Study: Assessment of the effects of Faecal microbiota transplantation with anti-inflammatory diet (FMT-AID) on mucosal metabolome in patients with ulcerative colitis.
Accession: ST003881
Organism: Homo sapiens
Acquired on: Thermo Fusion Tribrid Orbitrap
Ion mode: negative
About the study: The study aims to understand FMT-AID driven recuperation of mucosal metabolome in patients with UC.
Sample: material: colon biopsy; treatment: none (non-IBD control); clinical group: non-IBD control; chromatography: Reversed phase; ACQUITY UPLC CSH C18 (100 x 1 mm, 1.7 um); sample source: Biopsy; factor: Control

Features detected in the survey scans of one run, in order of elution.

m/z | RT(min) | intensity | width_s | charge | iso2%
90.994 | 4.87 | 3.7e4 | 43 | - | -
368.169 | 4.87 | 2.6e4 | 9 | - | -
300.182 | 4.87 | 2.0e4 | 7 | - | -
153.019 | 4.87 | 1.9e4 | 12 | - | -
549.088 | 4.87 | 1.7e4 | 52 | - | -
436.157 | 4.87 | 9.1e3 | 7 | - | -
154.996 | 4.87 | 7.6e3 | 80 | - | -
85.029 | 4.87 | 7.6e3 | 304 | - | -
135.902 | 4.87 | 7.5e3 | 236 | - | -
116.914 | 4.87 | 7.3e3 | 91 | - | -
91.099 | 4.87 | 7.2e3 | 18 | - | -
201.906 | 4.87 | 6.7e3 | 41 | - | -
174.930 | 4.87 | 5.5e3 | 23 | - | -
387.025 | 4.90 | 3.5e4 | 7 | - | -
245.114 | 4.90 | 3.2e4 | 11 | - | -
345.178 | 4.90 | 3.0e4 | 11 | - | -
404.016 | 4.90 | 3.0e4 | 7 | - | -
400.003 | 4.90 | 1.4e4 | 5 | - | -
457.586 | 4.90 | 1.2e4 | 48 | - | -
227.104 | 4.90 | 1.1e4 | 9 | - | -
174.960 | 4.90 | 8.5e3 | 18 | - | -
90.908 | 4.90 | 6.9e3 | 325 | - | -
257.007 | 4.90 | 5.3e3 | 52 | - | -
286.091 | 4.93 | 5.9e4 | 9 | - | -
91.013 | 4.93 | 3.9e4 | 32 | - | -
485.151 | 4.93 | 3.4e4 | 9 | - | -
464.250 | 4.93 | 3.2e4 | 7 | - | -
352.104 | 4.93 | 1.9e4 | 9 | - | -
277.120 | 4.93 | 1.7e4 | 9 | - | -
89.034 | 4.93 | 1.6e4 | 30 | - | -
318.029 | 4.93 | 1.6e4 | 7 | - | -
396.127 | 4.93 | 9.2e3 | 7 | - | -
309.870 | 4.93 | 8.0e3 | 52 | - | -
396.891 | 4.93 | 7.6e3 | 39 | - | -
433.872 | 4.93 | 7.2e3 | 36 | - | -
462.067 | 4.93 | 5.7e3 | 14 | - | -
161.894 | 4.93 | 5.5e3 | 16 | - | -
283.930 | 4.93 | 5.3e3 | 23 | - | -
88.040 | 4.96 | 1.6e4 | 12 | - | -
291.865 | 4.96 | 1.0e4 | 107 | - | -
219.078 | 4.96 | 8.0e3 | 9 | - | -
473.237 | 4.96 | 6.8e3 | 9 | - | -
324.882 | 4.96 | 6.6e3 | 18 | - | -
145.942 | 4.96 | 5.3e3 | 14 | - | -
417.124 | 4.99 | 3.4e4 | 9 | - | -
371.901 | 4.99 | 2.3e4 | 194 | - | -
486.257 | 4.99 | 1.2e4 | 9 | - | -
202.072 | 4.99 | 9.3e3 | 21 | - | -
76.012 | 4.99 | 5.4e3 | 11 | - | -
90.993 | 5.02 | 2.8e4 | 14 | - | -
438.075 | 5.02 | 1.9e4 | 43 | 2 | -
244.130 | 5.02 | 1.8e4 | 14 | - | -
184.062 | 5.02 | 1.2e4 | 259 | - | -
392.146 | 5.02 | 1.0e4 | 7 | - | -
299.919 | 5.02 | 9.4e3 | 52 | - | -
356.831 | 5.02 | 8.7e3 | 21 | - | -
112.004 | 5.02 | 8.2e3 | 146 | - | -
330.899 | 5.02 | 7.3e3 | 27 | - | -
368.890 | 5.02 | 6.3e3 | 23 | - | -
337.889 | 5.02 | 6.1e3 | 34 | - | -
307.891 | 5.05 | 2.6e4 | 174 | - | -
443.866 | 5.05 | 9.8e3 | 202 | - | -
89.026 | 5.08 | 1.9e4 | 11 | - | -
154.051 | 5.08 | 1.6e4 | 52 | - | -
154.975 | 5.08 | 1.4e4 | 119 | - | -
115.004 | 5.08 | 6.4e3 | 28 | - | -
297.901 | 5.08 | 5.7e3 | 11 | - | -
335.891 | 5.11 | 5.8e4 | 208 | - | -
727.400 | 5.11 | 3.0e4 | 9 | - | -
318.111 | 5.11 | 1.5e4 | 20 | - | -
291.884 | 5.11 | 1.3e4 | 179 | - | -
286.908 | 5.11 | 8.3e3 | 71 | - | -
98.964 | 5.11 | 7.4e3 | 30 | - | -
127.004 | 5.11 | 6.7e3 | 27 | - | -
146.923 | 5.14 | 3.4e4 | 28 | - | -
88.004 | 5.14 | 1.4e4 | 428 | - | -
583.360 | 5.14 | 1.3e4 | 7 | - | -
316.888 | 5.14 | 9.9e3 | 206 | - | -
316.532 | 5.14 | 7.8e3 | 32 | - | -
168.030 | 5.14 | 6.9e3 | 53 | - | -
311.834 | 5.14 | 6.5e3 | 28 | - | -
576.864 | 5.14 | 6.4e3 | 27 | - | -
254.917 | 5.17 | 1.4e4 | 172 | - | -
286.970 | 5.17 | 1.4e4 | 291 | - | -
240.903 | 5.17 | 8.7e3 | 165 | - | -
311.935 | 5.17 | 6.1e3 | 25 | - | -
176.039 | 5.19 | 4.7e4 | 11 | - | -
332.125 | 5.19 | 2.3e4 | 7 | - | -
288.157 | 5.19 | 2.1e4 | 16 | - | -
278.115 | 5.19 | 1.4e4 | 9 | - | -
319.091 | 5.19 | 1.3e4 | 7 | - | -
282.036 | 5.19 | 1.2e4 | 247 | - | -
645.286 | 5.19 | 1.1e4 | 9 | - | -
142.929 | 5.19 | 9.9e3 | 380 | - | -
292.987 | 5.19 | 9.1e3 | 18 | - | -
197.082 | 5.19 | 7.5e3 | 34 | - | -
320.886 | 5.19 | 7.4e3 | 48 | - | -
198.932 | 5.19 | 7.0e3 | 20 | - | -
357.873 | 5.19 | 6.3e3 | 30 | - | -
253.919 | 5.19 | 5.6e3 | 18 | - | -
667.093 | 5.22 | 4.0e4 | 126 | - | -
482.216 | 5.22 | 3.1e4 | 9 | - | -
373.173 | 5.22 | 1.2e4 | 11 | - | -
335.136 | 5.22 | 1.0e4 | 7 | - | -
189.077 | 5.22 | 8.2e3 | 18 | - | -
143.935 | 5.22 | 7.8e3 | 172 | - | -
390.874 | 5.22 | 6.9e3 | 36 | - | -
689.074 | 5.22 | 6.9e3 | 59 | - | -
629.074 | 5.22 | 6.8e3 | 25 | - | -
248.078 | 5.22 | 6.4e3 | 37 | - | -
364.153 | 5.25 | 5.3e4 | 7 | - | -
185.043 | 5.25 | 4.0e4 | 9 | - | -
272.162 | 5.25 | 2.4e4 | 12 | - | -
588.110 | 5.25 | 1.8e4 | 53 | - | -
450.088 | 5.25 | 1.7e4 | 11 | - | -
315.168 | 5.25 | 1.1e4 | 12 | - | -
202.033 | 5.25 | 9.9e3 | 7 | - | -
142.953 | 5.25 | 9.5e3 | 41 | - | -
199.001 | 5.25 | 8.8e3 | 261 | - | -
146.983 | 5.25 | 7.7e3 | 9 | - | -
187.942 | 5.25 | 6.5e3 | 46 | - | -
160.066 | 5.25 | 6.0e3 | 27 | - | -
316.152 | 5.28 | 1.5e4 | 20 | - | -
245.114 | 5.28 | 1.0e4 | 14 | - | -
246.937 | 5.28 | 7.7e3 | 25 | - | -
325.901 | 5.28 | 7.4e3 | 50 | - | -
180.067 | 5.28 | 6.9e3 | 76 | - | -
168.991 | 5.28 | 6.7e3 | 18 | - | -
153.056 | 5.28 | 6.3e3 | 27 | - | -
186.904 | 5.28 | 5.7e3 | 32 | - | -
162.020 | 5.28 | 5.4e3 | 18 | - | -
144.066 | 5.31 | 6.4e4 | 400 | - | -
221.093 | 5.31 | 4.4e4 | 11 | - | -
124.040 | 5.31 | 2.0e4 | 492 | - | -
90.773 | 5.31 | 9.0e3 | 34 | - | -
91.235 | 5.31 | 7.8e3 | 23 | - | -
356.831 | 5.31 | 6.1e3 | 23 | - | -
179.056 | 5.34 | 2.4e4 | 455 | - | -
167.033 | 5.34 | 1.3e4 | 9 | - | -
113.061 | 5.34 | 9.5e3 | 217 | - | -
316.086 | 5.34 | 6.2e3 | 7 | - | -
145.942 | 5.34 | 6.1e3 | 34 | - | -
103.920 | 5.34 | 5.8e3 | 36 | - | -
401.028 | 5.37 | 3.8e4 | 9 | - | -
91.013 | 5.37 | 3.7e4 | 18 | - | -
91.002 | 5.37 | 3.4e4 | 16 | - | -
229.156 | 5.37 | 3.1e4 | 11 | - | -
348.005 | 5.37 | 3.1e4 | 9 | - | -
628.070 | 5.37 | 2.9e4 | 117 | - | -
351.014 | 5.37 | 1.7e4 | 7 | - | -
461.998 | 5.37 | 1.7e4 | 7 | - | -
537.003 | 5.37 | 1.0e4 | 7 | - | -
412.220 | 5.37 | 8.4e3 | 7 | - | -
160.070 | 5.37 | 7.9e3 | 60 | - | -
225.113 | 5.37 | 6.7e3 | 21 | - | -
394.011 | 5.40 | 3.7e4 | 9 | - | -
235.109 | 5.40 | 2.4e4 | 11 | - | -
407.045 | 5.40 | 2.3e4 | 9 | - | -
90.995 | 5.40 | 2.0e4 | 9 | - | -
469.016 | 5.40 | 2.0e4 | 9 | - | -
443.993 | 5.40 | 1.7e4 | 9 | - | -
261.041 | 5.40 | 1.6e4 | 7 | - | -
387.189 | 5.40 | 7.0e3 | 9 | - | -
456.210 | 5.43 | 3.1e4 | 9 | - | -
196.985 | 5.43 | 2.2e4 | 133 | - | -
306.077 | 5.43 | 1.1e4 | 7 | - | -
161.026 | 5.43 | 7.6e3 | 39 | - | -
201.113 | 5.43 | 7.0e3 | 27 | - | -
202.072 | 5.43 | 6.8e3 | 16 | - | -
130.929 | 5.43 | 6.1e3 | 59 | - | -
346.056 | 5.43 | 5.5e3 | 12 | - | -
297.244 | 5.43 | 5.2e3 | 12 | - | -
245.130 | 5.46 | 7.4e4 | 9 | - | -
291.135 | 5.46 | 4.5e4 | 9 | - | -
583.360 | 5.46 | 3.6e4 | 9 | - | -
142.066 | 5.46 | 3.5e4 | 7 | - | -
277.065 | 5.46 | 3.4e4 | 12 | - | -
497.189 | 5.46 | 1.9e4 | 9 | - | -
336.891 | 5.46 | 7.0e3 | 11 | - | -
232.932 | 5.46 | 5.6e3 | 11 | - | -
265.120 | 5.49 | 1.3e4 | 9 | - | -
668.096 | 5.49 | 9.9e3 | 128 | - | -
513.341 | 5.49 | 9.4e3 | 7 | - | -
222.950 | 5.49 | 8.0e3 | 83 | - | -
112.988 | 5.49 | 7.6e3 | 9 | - | -
227.140 | 5.52 | 4.8e4 | 18 | - | -
90.994 | 5.52 | 3.5e4 | 12 | - | -
230.965 | 5.52 | 1.9e4 | 7 | - | -
227.104 | 5.52 | 1.8e4 | 12 | - | -
89.015 | 5.52 | 1.6e4 | 27 | - | -
346.162 | 5.52 | 1.4e4 | 12 | - | -
302.136 | 5.52 | 1.2e4 | 7 | - | -
192.067 | 5.52 | 1.1e4 | 16 | - | -
237.908 | 5.52 | 8.7e3 | 188 | - | -
283.903 | 5.52 | 7.8e3 | 9 | - | -
295.128 | 5.52 | 7.8e3 | 11 | - | -
291.045 | 5.52 | 6.6e3 | 9 | - | -
219.051 | 5.55 | 4.5e4 | 14 | - | -
295.140 | 5.55 | 3.4e4 | 9 | - | -
249.038 | 5.55 | 2.8e4 | 9 | - | -
208.062 | 5.55 | 2.5e4 | 12 | - | -
127.040 | 5.55 | 2.2e4 | 34 | - | -
393.142 | 5.55 | 1.9e4 | 7 | - | -
381.215 | 5.55 | 1.6e4 | 7 | - | -
293.115 | 5.55 | 1.5e4 | 7 | - | -
422.180 | 5.55 | 1.3e4 | 7 | - | -
219.087 | 5.55 | 1.0e4 | 9 | - | -
162.982 | 5.55 | 6.0e3 | 18 | - | -
91.013 | 5.58 | 3.7e4 | 21 | - | -
460.108 | 5.58 | 1.8e4 | 80 | - | -
176.035 | 5.58 | 1.5e4 | 41 | - | -
125.024 | 5.58 | 1.4e4 | 410 | - | -
279.099 | 5.58 | 1.2e4 | 9 | - | -
251.114 | 5.58 | 1.1e4 | 7 | - | -
99.045 | 5.58 | 1.1e4 | 433 | - | -
140.012 | 5.58 | 6.2e3 | 32 | - | -
309.857 | 5.58 | 5.7e3 | 16 | - | -
320.012 | 5.61 | 1.7e4 | 9 | - | -
342.088 | 5.61 | 1.6e4 | 9 | - | -
330.167 | 5.61 | 1.5e4 | 14 | - | -
148.044 | 5.61 | 1.1e4 | 11 | - | -
302.172 | 5.61 | 7.1e3 | 9 | - | -
237.062 | 5.61 | 5.4e3 | 18 | - | -
258.042 | 5.64 | 8.1e4 | 9 | - | -
142.051 | 5.64 | 4.2e4 | 423 | - | -
90.994 | 5.64 | 4.1e4 | 20 | - | -
275.032 | 5.64 | 2.3e4 | 7 | - | -
227.894 | 5.64 | 1.0e4 | 162 | - | -
172.061 | 5.64 | 7.7e3 | 119 | - | -
183.103 | 5.64 | 6.0e3 | 7 | - | -
203.087 | 5.64 | 5.6e3 | 12 | - | -
192.030 | 5.67 | 5.6e4 | 16 | - | -
255.026 | 5.67 | 9.7e3 | 12 | - | -
229.156 | 5.70 | 3.8e4 | 12 | - | -
174.020 | 5.70 | 1.0e4 | 18 | - | -
146.025 | 5.70 | 9.7e3 | 34 | - | -
437.849 | 5.70 | 9.1e3 | 195 | - | -
474.257 | 5.73 | 1.2e4 | 7 | - | -
314.172 | 5.73 | 1.1e4 | 9 | - | -
128.017 | 5.73 | 8.9e3 | 11 | - | -
208.934 | 5.73 | 8.3e3 | 18 | - | -
188.035 | 5.73 | 5.5e3 | 14 | - | -
322.003 | 5.76 | 2.3e4 | 20 | - | -
390.129 | 5.76 | 2.0e4 | 9 | - | -
249.034 | 5.76 | 1.4e4 | 11 | - | -
187.942 | 5.76 | 8.3e3 | 89 | - | -
160.066 | 5.76 | 7.5e3 | 57 | - | -
115.004 | 5.76 | 6.2e3 | 14 | - | -
326.026 | 5.79 | 3.2e4 | 11 | - | -
582.191 | 5.79 | 2.6e4 | 7 | - | -
284.162 | 5.79 | 1.8e4 | 11 | - | -
444.247 | 5.79 | 1.4e4 | 7 | - | -
162.934 | 5.79 | 1.2e4 | 53 | - | -
173.540 | 5.79 | 1.0e4 | 20 | - | -
387.998 | 5.79 | 9.6e3 | 14 | - | -
220.062 | 5.79 | 9.4e3 | 30 | - | -
174.960 | 5.79 | 8.1e3 | 18 | - | -
159.032 | 5.79 | 7.9e3 | 7 | - | -
162.020 | 5.79 | 5.6e3 | 12 | - | -
258.039 | 5.82 | 6.2e4 | 9 | - | -
206.046 | 5.82 | 5.0e4 | 11 | - | -
146.923 | 5.82 | 3.1e4 | 23 | - | -
234.041 | 5.82 | 2.7e4 | 9 | - | -
228.028 | 5.82 | 1.8e4 | 7 | - | -
155.035 | 5.82 | 1.2e4 | 96 | - | -
174.056 | 5.82 | 1.1e4 | 28 | - | -
535.037 | 5.82 | 8.6e3 | 179 | - | -
277.877 | 5.82 | 7.9e3 | 137 | - | -
205.087 | 5.82 | 7.0e3 | 59 | - | -
236.057 | 5.82 | 6.7e3 | 14 | - | -
256.029 | 5.82 | 6.2e3 | 18 | - | -
314.874 | 5.82 | 5.8e3 | 32 | - | -
350.136 | 5.85 | 2.0e4 | 11 | - | -
208.934 | 5.85 | 9.2e3 | 30 | - | -
380.147 | 5.85 | 8.9e3 | 7 | - | -
91.001 | 5.88 | 2.6e4 | 9 | - | -
403.220 | 5.88 | 1.3e4 | 9 | - | -
202.018 | 5.88 | 1.2e4 | 20 | - | -
584.378 | 5.88 | 1.0e4 | 7 | - | -
231.871 | 5.88 | 7.7e3 | 18 | - | -
111.045 | 5.88 | 5.9e3 | 75 | - | -
324.529 | 5.88 | 5.6e3 | 12 | - | -
410.157 | 5.91 | 7.8e4 | 9 | 1 | -
706.286 | 5.91 | 3.5e4 | 9 | - | -
91.013 | 5.91 | 3.1e4 | 21 | - | -
484.203 | 5.91 | 1.8e4 | 9 | - | -
342.167 | 5.91 | 1.6e4 | 11 | - | -
635.413 | 5.91 | 1.2e4 | 7 | - | -
194.046 | 5.91 | 1.0e4 | 194 | - | -
333.043 | 5.91 | 8.7e3 | 9 | - | -
283.903 | 5.91 | 7.4e3 | 75 | - | -
194.990 | 5.91 | 6.8e3 | 78 | - | -
606.075 | 5.93 | 6.0e4 | 224 | - | -
229.874 | 5.93 | 1.8e4 | 210 | - | -
681.285 | 5.93 | 1.8e4 | 9 | - | -
656.363 | 5.93 | 1.6e4 | 7 | - | -
89.034 | 5.93 | 1.6e4 | 59 | - | -
272.967 | 5.93 | 1.2e4 | 245 | - | -
316.532 | 5.93 | 8.7e3 | 67 | - | -
446.072 | 5.93 | 7.9e3 | 73 | - | -
174.982 | 5.93 | 6.9e3 | 32 | - | -
337.888 | 5.93 | 5.8e3 | 28 | - | -
565.048 | 5.96 | 5.1e4 | 261 | - | -
182.046 | 5.96 | 4.5e4 | 9 | - | -
91.013 | 5.96 | 4.1e4 | 18 | - | -
281.112 | 5.96 | 2.2e4 | 9 | - | -
289.886 | 5.96 | 1.6e4 | 201 | - | -
324.193 | 5.96 | 8.6e3 | 9 | - | -
403.879 | 5.96 | 8.2e3 | 114 | - | -
385.868 | 5.96 | 7.2e3 | 28 | - | -
402.179 | 5.99 | 6.0e4 | 9 | 1 | -
248.900 | 5.99 | 1.8e4 | 190 | - | -
206.046 | 5.99 | 1.4e4 | 11 | - | -
527.213 | 5.99 | 1.2e4 | 7 | - | -
172.958 | 5.99 | 6.9e3 | 128 | - | -
309.113 | 5.99 | 6.4e3 | 16 | - | -
137.991 | 6.02 | 7.7e3 | 39 | - | -
215.052 | 6.02 | 6.2e3 | 34 | - | -
394.125 | 6.02 | 5.9e3 | 28 | - | -
289.065 | 6.05 | 5.0e4 | 9 | - | -
146.923 | 6.05 | 3.4e4 | 20 | - | -
215.083 | 6.05 | 2.7e4 | 7 | - | -
162.934 | 6.05 | 1.2e4 | 35 | - | -
173.539 | 6.05 | 1.2e4 | 83 | - | -
183.066 | 6.05 | 9.4e3 | 92 | - | -
221.082 | 6.05 | 9.0e3 | 286 | - | -
114.056 | 6.05 | 6.4e3 | 18 | - | -
356.183 | 6.08 | 1.1e4 | 7 | - | -
421.884 | 6.08 | 9.5e3 | 181 | - | -
357.089 | 6.08 | 9.1e3 | 46 | - | -
189.077 | 6.08 | 7.4e3 | 9 | - | -
161.026 | 6.08 | 5.0e3 | 16 | - | -
220.065 | 6.14 | 5.3e4 | 9 | - | -
295.140 | 6.14 | 1.5e4 | 9 | - | -
222.950 | 6.14 | 1.2e4 | 48 | - | -
566.052 | 6.14 | 1.2e4 | 261 | - | -
139.040 | 6.14 | 8.6e3 | 185 | - | -
162.982 | 6.14 | 6.8e3 | 25 | - | -
139.015 | 6.14 | 6.6e3 | 34 | - | -
203.087 | 6.14 | 6.5e3 | 20 | - | -
440.889 | 6.17 | 2.8e4 | 217 | - | -
293.151 | 6.17 | 1.4e4 | 9 | - | -
174.960 | 6.17 | 8.4e3 | 37 | - | -
384.875 | 6.17 | 7.2e3 | 28 | - | -
325.901 | 6.17 | 6.4e3 | 66 | - | -
90.994 | 6.20 | 3.8e4 | 34 | - | -
678.359 | 6.20 | 3.4e4 | 11 | 1 | -
259.934 | 6.20 | 1.3e4 | 250 | - | -
127.004 | 6.20 | 6.8e3 | 51 | - | -
204.967 | 6.20 | 6.3e3 | 20 | - | -
436.877 | 6.20 | 5.7e3 | 11 | - | -
213.113 | 6.20 | 5.3e3 | 11 | - | -
411.127 | 6.23 | 1.1e4 | 7 | - | -
150.982 | 6.23 | 7.5e3 | 172 | - | -
141.030 | 6.23 | 5.2e3 | 27 | - | -
378.169 | 6.26 | 1.6e4 | 7 | - | -
662.158 | 6.26 | 1.3e4 | 103 | - | -
395.125 | 6.26 | 1.1e4 | 7 | - | -
368.106 | 6.26 | 8.7e3 | 7 | - | -
234.912 | 6.26 | 5.9e3 | 30 | - | -
131.947 | 6.26 | 5.9e3 | 30 | - | -
233.103 | 6.29 | 3.4e4 | 7 | - | -
172.098 | 6.29 | 1.9e4 | 172 | - | -
201.077 | 6.29 | 8.9e3 | 30 | - | -
450.080 | 6.29 | 7.7e3 | 46 | - | -
169.992 | 6.29 | 7.2e3 | 7 | - | -
587.030 | 6.29 | 6.9e3 | 39 | - | -
249.964 | 6.29 | 6.8e3 | 25 | - | -
628.057 | 6.29 | 6.2e3 | 23 | - | -
472.241 | 6.29 | 5.7e3 | 9 | - | -
362.875 | 6.29 | 5.6e3 | 18 | - | -
549.088 | 6.29 | 5.2e3 | 12 | - | -
293.114 | 6.32 | 6.6e4 | 9 | 1 | -
146.961 | 6.32 | 4.9e4 | 322 | - | -
252.088 | 6.32 | 2.9e4 | 9 | - | -
325.862 | 6.32 | 1.8e4 | 215 | - | -
163.897 | 6.32 | 8.6e3 | 57 | - | -
203.093 | 6.32 | 7.6e3 | 16 | - | -
220.025 | 6.32 | 7.5e3 | 20 | - | -
458.862 | 6.32 | 7.0e3 | 32 | - | -
644.852 | 6.32 | 6.5e3 | 28 | - | -
174.930 | 6.32 | 6.2e3 | 60 | - | -
68.996 | 6.32 | 5.5e3 | 18 | - | -
103.920 | 6.32 | 5.0e3 | 23 | - | -
90.994 | 6.35 | 4.2e4 | 12 | - | -
89.015 | 6.35 | 1.6e4 | 39 | - | -
497.273 | 6.35 | 1.3e4 | 9 | - | -
263.140 | 6.35 | 1.3e4 | 9 | - | -
175.061 | 6.35 | 1.1e4 | 23 | - | -
112.972 | 6.35 | 9.3e3 | 227 | - | -
268.869 | 6.35 | 9.1e3 | 229 | - | -
211.061 | 6.35 | 9.1e3 | 304 | - | -
116.914 | 6.35 | 7.7e3 | 181 | - | -
314.209 | 6.35 | 7.7e3 | 7 | - | -
237.062 | 6.35 | 6.5e3 | 11 | - | -
439.889 | 6.35 | 5.2e3 | 21 | - | -
414.214 | 6.38 | 2.0e4 | 7 | - | -
89.034 | 6.38 | 1.2e4 | 20 | - | -
224.999 | 6.38 | 9.6e3 | 217 | - | -
263.104 | 6.38 | 9.6e3 | 11 | - | -
